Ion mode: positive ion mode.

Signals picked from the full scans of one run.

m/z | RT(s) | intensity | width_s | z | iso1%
690.675 | 970 | 3.3e1 | 6 | - | -
732.717 | 970 | 2.0e1 | 8 | - | -
625.648 | 970 | 1.8e1 | 5 | - | -
495.473 | 970 | 1.5e1 | 5 | - | -
509.491 | 971 | 1.6e1 | 5 | - | -
492.439 | 971 | 1.5e1 | 8 | - | -
513.516 | 971 | 1.4e1 | 9 | - | -
666.398 | 971 | 7.1e0 | 3 | - | -
548.511 | 971 | 3.7e1 | 15 | - | -
401.287 | 971 | 2.7e1 | 8 | - | -
587.528 | 971 | 2.5e1 | 9 | - | -
618.583 | 972 | 5.2e1 | 3 | - | -
313.235 | 972 | 2.7e1 | 8 | - | -
686.658 | 972 | 2.4e1 | 4 | - | -
660.644 | 972 | 3.7e1 | 5 | - | -
690.686 | 972 | 3.5e1 | 7 | - | -
561.504 | 972 | 2.5e1 | 8 | - | -
599.529 | 972 | 2.2e1 | 4 | - | -
928.245 | 972 | 1.3e1 | 11 | - | -
243.886 | 973 | 3.1e1 | 11 | - | -
569.574 | 973 | 3.1e1 | 6 | - | -
445.317 | 973 | 3.0e1 | 6 | - | -
112.087 | 973 | 2.3e1 | 17 | - | -
653.678 | 973 | 2.0e1 | 5 | - | -
533.480 | 973 | 1.5e1 | 4 | - | -
337.325 | 973 | 4.2e1 | 3 | - | -
616.564 | 973 | 4.1e1 | 9 | - | -
617.565 | 973 | 3.2e1 | 10 | - | -
659.618 | 973 | 2.3e1 | 9 | - | -
650.654 | 974 | 4.4e1 | 6 | - | -
339.341 | 974 | 2.4e1 | 11 | - | -
511.495 | 974 | 2.4e1 | 7 | - | -
507.468 | 974 | 2.3e1 | 6 | - | -
136.020 | 974 | 1.5e1 | 7 | - | -
758.587 | 974 | 9.5e0 | 4 | - | -
540.547 | 974 | 5.0e1 | 5 | - | -
646.618 | 974 | 5.0e1 | 6 | - | -
591.555 | 974 | 4.0e1 | 5 | - | -
609.601 | 974 | 3.3e1 | 6 | - | -
102.130 | 974 | 2.3e1 | 5 | - | -
473.334 | 974 | 2.0e1 | 10 | - | -
677.662 | 974 | 1.9e1 | 5 | - | -
528.417 | 974 | 1.6e1 | 4 | - | -
685.431 | 974 | 1.1e1 | 4 | - | -
228.194 | 974 | 9.1e0 | 5 | - | -
582.582 | 975 | 5.1e1 | 5 | 1 | 57
182.192 | 975 | 3.1e1 | 23 | - | -
615.571 | 975 | 2.4e1 | 5 | - | -
680.685 | 975 | 2.4e1 | 3 | - | -
186.979 | 975 | 2.1e1 | 4 | - | -
521.465 | 975 | 1.9e1 | 5 | - | -
310.310 | 975 | 1.6e1 | 3 | - | -
406.329 | 975 | 5.1e1 | 3 | - | -
664.655 | 975 | 5.0e1 | 7 | - | -
614.561 | 975 | 3.2e1 | 6 | - | -
537.504 | 975 | 2.7e1 | 6 | - | -
589.541 | 975 | 2.5e1 | 5 | - | -
710.648 | 975 | 2.2e1 | 5 | - | -
716.711 | 975 | 2.0e1 | 4 | - | -
545.487 | 975 | 1.7e1 | 3 | - | -
536.516 | 976 | 4.1e1 | 7 | - | -
591.559 | 976 | 4.0e1 | 3 | - | -
666.666 | 976 | 3.7e1 | 3 | - | -
688.665 | 976 | 2.8e1 | 3 | - | -
541.552 | 976 | 1.9e1 | 6 | - | -
146.979 | 976 | 4.4e1 | 2 | - | -
660.623 | 976 | 4.0e1 | 4 | - | -
635.617 | 976 | 3.3e1 | 4 | - | -
623.617 | 976 | 3.2e1 | 4 | - | -
601.533 | 976 | 3.1e1 | 9 | - | -
555.554 | 976 | 2.9e1 | 5 | - | -
535.514 | 976 | 2.0e1 | 5 | - | -
563.520 | 977 | 3.6e1 | 7 | - | -
496.478 | 977 | 2.9e1 | 9 | - | -
532.464 | 977 | 2.6e1 | 5 | - | -
506.461 | 977 | 2.1e1 | 5 | - | -
543.552 | 977 | 1.1e1 | 5 | - | -
143.960 | 977 | 3.3e1 | 4 | - | -
561.512 | 977 | 2.8e1 | 4 | - | -
626.635 | 977 | 2.7e1 | 5 | - | -
720.735 | 977 | 2.0e1 | 6 | - | -
500.517 | 977 | 1.4e1 | 5 | - | -
741.693 | 977 | 8.1e0 | 5 | - | -
182.188 | 978 | 3.2e1 | 3 | - | -
487.366 | 978 | 2.3e1 | 6 | - | -
665.433 | 978 | 1.6e1 | 9 | - | -
273.164 | 978 | 1.3e1 | 4 | - | -
582.593 | 978 | 5.1e1 | 4 | - | -
551.521 | 978 | 3.6e1 | 5 | - | -
690.672 | 978 | 2.9e1 | 4 | - | -
245.886 | 978 | 1.2e1 | 4 | - | -
662.654 | 979 | 4.8e1 | 8 | - | -
593.580 | 979 | 4.4e1 | 7 | - | -
607.595 | 979 | 4.1e1 | 12 | - | -
616.579 | 979 | 4.1e1 | 5 | - | -
146.983 | 979 | 4.0e1 | 3 | - | -
672.642 | 979 | 3.3e1 | 11 | - | -
182.965 | 979 | 2.6e1 | 16 | - | -
413.276 | 979 | 2.4e1 | 7 | - | -
141.000 | 979 | 1.6e1 | 2 | - | -
576.541 | 979 | 5.1e1 | 6 | - | -
534.487 | 979 | 3.5e1 | 6 | - | -
508.473 | 979 | 2.6e1 | 12 | - | -
217.104 | 979 | 2.3e1 | 5 | - | -
679.656 | 979 | 2.1e1 | 4 | - | -
371.268 | 979 | 2.1e1 | 4 | - | -
927.238 | 979 | 2.0e1 | 12 | - | -
655.578 | 979 | 1.8e1 | 5 | - | -
556.446 | 979 | 1.3e1 | 4 | - | -
524.510 | 980 | 4.7e1 | 5 | 1 | 54
572.501 | 980 | 2.9e1 | 5 | - | -
535.498 | 980 | 2.8e1 | 4 | - | -
663.649 | 980 | 2.7e1 | 6 | - | -
524.516 | 980 | 5.1e1 | 16 | - | -
624.631 | 980 | 4.4e1 | 12 | - | -
676.675 | 980 | 3.8e1 | 3 | - | -
635.606 | 980 | 3.1e1 | 3 | - | -
494.473 | 980 | 2.6e1 | 5 | - | -
658.472 | 980 | 1.4e1 | 5 | - | -
497.481 | 980 | 1.3e1 | 6 | - | -
667.668 | 981 | 1.8e1 | 5 | - | -
394.338 | 981 | 1.3e1 | 3 | - | -
732.716 | 981 | 1.1e1 | 4 | - | -
636.633 | 981 | 4.8e1 | 14 | - | -
536.506 | 981 | 4.4e1 | 13 | - | -
656.595 | 981 | 2.5e1 | 3 | - | -
140.995 | 981 | 2.2e1 | 5 | - | -
698.652 | 981 | 2.0e1 | 4 | - | -
562.521 | 982 | 4.6e1 | 7 | - | -
664.667 | 982 | 4.3e1 | 13 | - | -
579.569 | 982 | 4.1e1 | 3 | - | -
706.711 | 982 | 2.7e1 | 5 | - | -
663.447 | 982 | 2.2e1 | 3 | - | -
141.985 | 982 | 1.7e1 | 3 | - | -
716.703 | 982 | 1.7e1 | 5 | - | -
696.635 | 982 | 1.6e1 | 6 | - | -
576.548 | 982 | 4.5e1 | 4 | - | -
588.538 | 982 | 4.3e1 | 7 | - | -
577.536 | 982 | 3.8e1 | 8 | - | -
520.475 | 982 | 2.7e1 | 5 | - | -
217.111 | 982 | 2.1e1 | 5 | - | -
681.700 | 982 | 1.6e1 | 4 | - | -
500.508 | 982 | 1.4e1 | 3 | - | -
658.617 | 983 | 4.3e1 | 9 | - | -
642.586 | 983 | 3.5e1 | 8 | - | -
401.285 | 983 | 3.5e1 | 6 | - | -
553.533 | 983 | 3.0e1 | 9 | - | -
143.963 | 983 | 2.9e1 | 4 | - | -
142.099 | 983 | 1.1e1 | 6 | - | -
610.609 | 983 | 5.1e1 | 3 | - | -
564.547 | 983 | 4.9e1 | 6 | - | -
600.524 | 983 | 3.4e1 | 8 | - | -
498.480 | 983 | 2.7e1 | 3 | - | -
645.608 | 983 | 2.4e1 | 3 | - | -
597.599 | 983 | 2.2e1 | 4 | - | -
534.499 | 984 | 3.0e1 | 4 | - | -
691.692 | 984 | 1.8e1 | 3 | - | -
223.993 | 984 | 1.6e1 | 4 | - | -
391.280 | 984 | 1.4e1 | 4 | - | -
623.623 | 984 | 3.7e1 | 3 | - | -
339.340 | 984 | 2.3e1 | 7 | - | -
570.477 | 984 | 2.0e1 | 3 | - | -
689.658 | 984 | 1.5e1 | 3 | - | -
112.516 | 984 | 1.5e1 | 3 | - | -
113.017 | 984 | 9.1e0 | 6 | - | -
591.552 | 985 | 4.3e1 | 11 | - | -
536.519 | 985 | 4.2e1 | 7 | - | -
676.657 | 985 | 3.5e1 | 10 | - | -
619.586 | 985 | 2.8e1 | 4 | - | -
341.272 | 985 | 2.1e1 | 3 | - | -
720.727 | 985 | 1.9e1 | 4 | - | -
473.343 | 985 | 1.9e1 | 5 | - | -
621.606 | 985 | 3.5e1 | 4 | - | -
526.531 | 985 | 3.1e1 | 6 | - | -
143.959 | 985 | 2.8e1 | 6 | - | -
881.594 | 985 | 2.5e1 | 4 | - | -
514.528 | 985 | 2.4e1 | 4 | - | -
691.680 | 985 | 2.1e1 | 4 | - | -
112.082 | 985 | 1.8e1 | 4 | - | -
484.381 | 985 | 1.6e1 | 5 | - | -
730.690 | 985 | 1.4e1 | 3 | - | -
742.600 | 985 | 1.3e1 | 4 | - | -
562.531 | 986 | 4.4e1 | 14 | - | -
630.592 | 986 | 3.9e1 | 10 | - | -
313.233 | 986 | 3.4e1 | 4 | - | -
560.503 | 986 | 2.7e1 | 9 | - | -
656.588 | 986 | 2.6e1 | 7 | - | -
657.590 | 986 | 2.3e1 | 5 | - | -
440.356 | 986 | 1.8e1 | 4 | - | -
380.333 | 986 | 1.7e1 | 4 | - | -
527.427 | 986 | 1.5e1 | 4 | - | -
149.020 | 986 | 1.4e1 | 4 | - | -
414.285 | 986 | 1.2e1 | 4 | - | -
565.536 | 986 | 4.2e1 | 12 | - | -
690.663 | 986 | 3.1e1 | 3 | - | -
273.165 | 986 | 2.1e1 | 6 | - | -
661.653 | 986 | 1.8e1 | 4 | - | -
102.080 | 986 | 1.8e1 | 4 | - | -
530.452 | 986 | 1.5e1 | 9 | - | -
408.362 | 986 | 1.4e1 | 4 | - | -
650.653 | 987 | 4.6e1 | 7 | - | -
613.542 | 987 | 1.9e1 | 7 | - | -
111.518 | 987 | 1.4e1 | 9 | - | -
146.980 | 987 | 4.2e1 | 7 | - | -
526.524 | 987 | 3.8e1 | 4 | - | -
217.105 | 987 | 2.5e1 | 4 | - | -
570.596 | 987 | 2.0e1 | 3 | - | -
391.292 | 987 | 1.9e1 | 3 | - | -
699.651 | 987 | 1.5e1 | 4 | - | -
357.256 | 988 | 4.2e1 | 8 | - | -
607.575 | 988 | 3.8e1 | 6 | - | -
102.130 | 988 | 2.9e1 | 4 | - | -
702.688 | 988 | 2.2e1 | 5 | - | -
732.740 | 988 | 1.2e1 | 4 | - | -
184.989 | 988 | 3.7e1 | 9 | - | -
619.594 | 988 | 3.5e1 | 2 | - | -
313.241 | 988 | 3.2e1 | 4 | - | -
569.578 | 988 | 2.3e1 | 8 | - | -
719.533 | 988 | 1.7e1 | 5 | - | -
504.449 | 988 | 1.3e1 | 5 | - | -
146.983 | 989 | 3.9e1 | 10 | - | -
496.473 | 989 | 3.1e1 | 11 | - | -
584.593 | 989 | 2.3e1 | 3 | - | -
718.699 | 989 | 1.8e1 | 4 | - | -
513.528 | 989 | 1.4e1 | 7 | - | -
552.546 | 989 | 5.2e1 | 7 | - | -
644.602 | 989 | 4.1e1 | 10 | - | -
615.548 | 989 | 3.4e1 | 5 | - | -
143.963 | 989 | 2.8e1 | 8 | - | -
611.617 | 989 | 2.6e1 | 5 | - | -
512.422 | 989 | 1.6e1 | 5 | - | -
576.539 | 990 | 5.0e1 | 8 | - | -
597.599 | 990 | 3.0e1 | 5 | - | -
551.527 | 990 | 2.4e1 | 5 | - | -
140.995 | 990 | 1.8e1 | 3 | - | -
701.648 | 990 | 1.6e1 | 5 | - | -
510.493 | 990 | 3.5e1 | 11 | - | -
652.670 | 990 | 3.1e1 | 5 | - | -
556.571 | 990 | 2.8e1 | 13 | - | -
685.441 | 990 | 1.9e1 | 5 | - | -
528.399 | 990 | 1.6e1 | 7 | - | -
588.549 | 991 | 3.4e1 | 4 | - | -
103.957 | 991 | 2.9e1 | 49 | - | -
656.599 | 991 | 2.0e1 | 5 | - | -
612.532 | 991 | 1.8e1 | 7 | - | -
406.328 | 991 | 4.8e1 | 11 | - | -
582.583 | 991 | 4.5e1 | 6 | - | -
660.631 | 991 | 4.2e1 | 3 | - | -
581.564 | 991 | 3.9e1 | 4 | - | -
522.497 | 991 | 3.1e1 | 13 | - | -
601.550 | 991 | 3.1e1 | 7 | - | -
587.530 | 991 | 2.9e1 | 3 | - | -
385.298 | 991 | 2.6e1 | 4 | - | -
749.533 | 991 | 2.3e1 | 6 | - | -
575.406 | 991 | 1.2e1 | 3 | - | -
284.294 | 991 | 8.7e0 | 3 | - | -
548.511 | 992 | 4.1e1 | 15 | - | -
540.540 | 992 | 4.0e1 | 21 | - | -
534.492 | 992 | 2.4e1 | 5 | - | -
680.670 | 992 | 2.1e1 | 5 | - | -
497.470 | 992 | 1.3e1 | 5 | - | -
700.540 | 992 | 2.2e1 | 2 | - | -
532.495 | 992 | 1.9e1 | 3 | - | -
529.455 | 992 | 1.2e1 | 4 | - | -
552.542 | 993 | 5.1e1 | 11 | - | -
650.645 | 993 | 4.6e1 | 8 | - | -
520.490 | 993 | 2.1e1 | 4 | - | -
605.570 | 993 | 4.1e1 | 7 | - | -
628.562 | 993 | 2.8e1 | 8 | - | -
651.615 | 993 | 2.4e1 | 2 | - | -
546.493 | 993 | 2.2e1 | 2 | - | -
667.719 | 993 | 1.3e1 | 3 | - | -
446.320 | 993 | 1.2e1 | 6 | - | -
579.559 | 994 | 3.8e1 | 10 | - | -
684.636 | 994 | 2.7e1 | 10 | - | -
569.572 | 994 | 2.6e1 | 7 | - | -
143.959 | 994 | 2.0e1 | 5 | - | -
495.462 | 994 | 1.7e1 | 6 | - | -
691.505 | 994 | 1.5e1 | 3 | - | -
583.487 | 994 | 9.1e0 | 4 | - | -
324.340 | 994 | 1.9e1 | 4 | - | -
129.989 | 994 | 1.7e1 | 13 | - | -
652.647 | 995 | 3.7e1 | 4 | - | -
609.613 | 995 | 2.8e1 | 4 | - | -
525.518 | 995 | 2.4e1 | 8 | - | -
217.102 | 995 | 2.4e1 | 4 | - | -
598.622 | 995 | 2.1e1 | 4 | - | -
630.589 | 995 | 4.1e1 | 7 | - | -
633.599 | 995 | 3.4e1 | 9 | - | -
563.512 | 995 | 3.1e1 | 4 | - | -
473.337 | 995 | 2.4e1 | 7 | - | -
112.086 | 995 | 2.2e1 | 5 | - | -
597.621 | 995 | 2.1e1 | 5 | - | -
744.737 | 995 | 1.0e1 | 4 | - | -
636.629 | 996 | 5.2e1 | 7 | - | -
624.629 | 996 | 4.3e1 | 3 | - | -
512.505 | 996 | 3.3e1 | 4 | - | -
696.625 | 996 | 2.0e1 | 4 | - | -
734.728 | 996 | 1.3e1 | 4 | - | -
486.503 | 996 | 1.0e1 | 2 | - | -
565.543 | 996 | 3.4e1 | 9 | - | -
672.637 | 996 | 2.8e1 | 11 | - | -
537.521 | 996 | 2.8e1 | 5 | - | -
555.570 | 996 | 2.2e1 | 4 | - | -
149.022 | 996 | 9.1e0 | 4 | - | -
182.191 | 997 | 4.5e1 | 20 | - | -
660.631 | 997 | 4.5e1 | 9 | - | -
670.620 | 997 | 2.7e1 | 2 | - | -
706.709 | 997 | 2.2e1 | 5 | - | -
102.090 | 997 | 2.1e1 | 8 | - | -
139.994 | 997 | 2.0e1 | 7 | - | -
616.569 | 997 | 3.6e1 | 7 | - | -
217.105 | 997 | 2.4e1 | 5 | - | -
686.654 | 997 | 2.3e1 | 3 | - | -
545.465 | 997 | 2.0e1 | 5 | - | -
546.480 | 997 | 1.9e1 | 3 | - | -
521.471 | 997 | 1.9e1 | 6 | - | -
634.610 | 998 | 4.4e1 | 5 | - | -
593.564 | 998 | 4.3e1 | 10 | - | -
551.531 | 998 | 3.8e1 | 6 | - | -
563.525 | 998 | 3.4e1 | 10 | - | -
385.288 | 998 | 3.0e1 | 8 | - | -
583.474 | 998 | 1.9e1 | 4 | - | -
706.491 | 998 | 8.1e0 | 3 | - | -
590.552 | 999 | 4.9e1 | 4 | - | -
526.520 | 999 | 3.9e1 | 4 | - | -
690.683 | 999 | 2.9e1 | 4 | - | -
705.505 | 999 | 1.8e1 | 6 | - | -
596.606 | 999 | 4.6e1 | 5 | - | -
591.553 | 999 | 3.6e1 | 6 | - | -
617.576 | 999 | 3.1e1 | 4 | - | -
508.472 | 999 | 2.6e1 | 4 | - | -
487.367 | 999 | 2.1e1 | 4 | - | -
184.986 | 999 | 1.6e1 | 5 | - | -
250.175 | 999 | 1.6e1 | 3 | - | -
574.521 | 1000 | 4.4e1 | 7 | - | -
102.129 | 1000 | 3.2e1 | 3 | - | -
553.548 | 1000 | 3.2e1 | 4 | - | -
677.513 | 1000 | 1.3e1 | 5 | - | -
602.556 | 1000 | 3.8e1 | 5 | - | -
635.631 | 1000 | 3.4e1 | 3 | - | -
642.574 | 1000 | 3.4e1 | 4 | - | -
265.965 | 1000 | 1.5e1 | 4 | - | -
357.258 | 1001 | 4.1e1 | 9 | - | -
560.515 | 1001 | 3.4e1 | 7 | - | -
605.571 | 1001 | 3.2e1 | 6 | - | -
441.336 | 1001 | 2.7e1 | 4 | - | -
694.709 | 1001 | 2.1e1 | 5 | - | -
698.672 | 1001 | 1.6e1 | 3 | - | -
691.696 | 1001 | 1.4e1 | 4 | - | -
470.466 | 1001 | 1.1e1 | 3 | - | -
579.550 | 1001 | 4.4e1 | 6 | - | -
524.503 | 1001 | 3.9e1 | 8 | - | -
443.328 | 1001 | 2.7e1 | 6 | - | -
399.294 | 1001 | 2.7e1 | 5 | - | -
397.324 | 1001 | 2.3e1 | 2 | - | -
571.488 | 1001 | 2.0e1 | 6 | - | -
598.634 | 1001 | 1.5e1 | 3 | - | -
512.405 | 1001 | 1.1e1 | 7 | - | -
805.559 | 1002 | 4.9e1 | 5 | - | -
548.503 | 1002 | 2.7e1 | 6 | - | -
422.325 | 1002 | 2.6e1 | 6 | - | -
627.548 | 1002 | 2.2e1 | 7 | - | -
634.624 | 1003 | 5.1e1 | 5 | - | -
143.960 | 1003 | 1.2e1 | 4 | - | -
538.518 | 1003 | 3.9e1 | 4 | - | -
660.642 | 1003 | 3.7e1 | 7 | - | -
676.667 | 1003 | 3.2e1 | 6 | - | -
704.698 | 1003 | 2.7e1 | 4 | - | -
554.552 | 1004 | 4.4e1 | 5 | - | -
638.648 | 1004 | 4.1e1 | 6 | - | -
588.539 | 1004 | 3.7e1 | 3 | - | -
603.556 | 1004 | 3.3e1 | 16 | - | -
553.540 | 1004 | 2.7e1 | 4 | - | -
565.545 | 1004 | 3.6e1 | 6 | - | -
626.196 | 1004 | 3.3e1 | 3 | - | -
609.602 | 1004 | 3.2e1 | 7 | - | -
561.508 | 1004 | 3.0e1 | 9 | - | -
261.137 | 1004 | 2.7e1 | 4 | - | -
700.651 | 1004 | 2.3e1 | 6 | - | -
498.504 | 1004 | 1.8e1 | 4 | - | -
530.454 | 1004 | 1.7e1 | 6 | - | -
314.240 | 1004 | 9.1e0 | 6 | - | -
676.643 | 1005 | 3.4e1 | 4 | - | -
563.537 | 1005 | 3.4e1 | 3 | - | -
658.619 | 1005 | 3.1e1 | 4 | - | -
617.572 | 1005 | 3.0e1 | 5 | - | -
651.641 | 1005 | 2.8e1 | 7 | - | -
665.444 | 1005 | 1.7e1 | 4 | - | -
732.723 | 1005 | 1.7e1 | 5 | - | -
554.561 | 1005 | 3.8e1 | 4 | - | -
445.311 | 1005 | 2.8e1 | 3 | - | -
484.391 | 1005 | 2.1e1 | 4 | - | -
484.482 | 1005 | 1.7e1 | 6 | - | -
408.349 | 1005 | 1.4e1 | 8 | - | -
357.264 | 1006 | 5.0e1 | 7 | - | -
526.530 | 1006 | 3.4e1 | 9 | - | -
652.658 | 1006 | 3.3e1 | 8 | - | -
613.177 | 1006 | 3.2e1 | 6 | - | -
528.395 | 1006 | 1.3e1 | 6 | - | -
